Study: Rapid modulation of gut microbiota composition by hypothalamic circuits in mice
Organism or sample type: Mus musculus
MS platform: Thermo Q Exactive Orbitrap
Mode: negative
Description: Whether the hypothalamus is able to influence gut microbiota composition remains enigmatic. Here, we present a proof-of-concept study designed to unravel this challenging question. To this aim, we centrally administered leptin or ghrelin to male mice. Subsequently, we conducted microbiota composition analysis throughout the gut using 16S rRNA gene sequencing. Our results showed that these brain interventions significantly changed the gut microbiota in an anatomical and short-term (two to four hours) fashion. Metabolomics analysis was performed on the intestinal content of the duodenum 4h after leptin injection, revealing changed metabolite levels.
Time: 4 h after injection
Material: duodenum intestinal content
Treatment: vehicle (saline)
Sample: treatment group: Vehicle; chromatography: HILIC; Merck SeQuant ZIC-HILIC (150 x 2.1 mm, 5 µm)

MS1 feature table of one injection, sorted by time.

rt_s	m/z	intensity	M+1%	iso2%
167	513.252	1.8e5	-	-
167	699.499	1.2e5	52	-
167	419.229	1.0e5	-	-
167	386.193	7.0e4	-	-
167	471.242	6.3e4	-	-
167	121.031	3.9e4	-	-
170	261.007	5.6e5	-	-
170	507.223	2.4e5	-	-
170	443.192	1.8e5	-	-
170	160.843	1.2e5	-	-
170	138.057	1.0e5	-	-
170	401.182	9.3e4	-	-
170	164.013	9.0e4	-	-
170	244.029	8.9e4	-	-
170	182.923	6.0e4	-	-
170	777.509	5.2e4	-	-
170	244.985	4.6e4	-	-
173	162.041	6.3e5	-	-
173	344.040	5.4e5	-	-
173	328.188	5.1e5	-	-
173	215.104	3.5e5	-	-
173	287.008	3.2e5	-	-
173	90.981	1.5e5	-	-
173	487.237	1.1e5	-	-
173	183.005	1.0e5	-	-
173	509.275	5.6e4	-	-
173	91.012	5.0e4	-	-
176	119.036	5.6e5	-	-
176	336.149	9.1e4	-	-
176	146.047	3.6e4	-	-
176	164.837	3.2e4	-	-
176	178.027	3.0e4	-	-
180	231.099	4.5e5	-	-
180	91.008	2.1e5	-	-
180	91.015	5.6e4	-	-
180	320.117	4.0e4	-	-
180	137.976	3.8e4	-	-
183	165.024	6.9e5	-	-
183	719.324	6.7e5	-	-
183	320.039	3.8e5	-	-
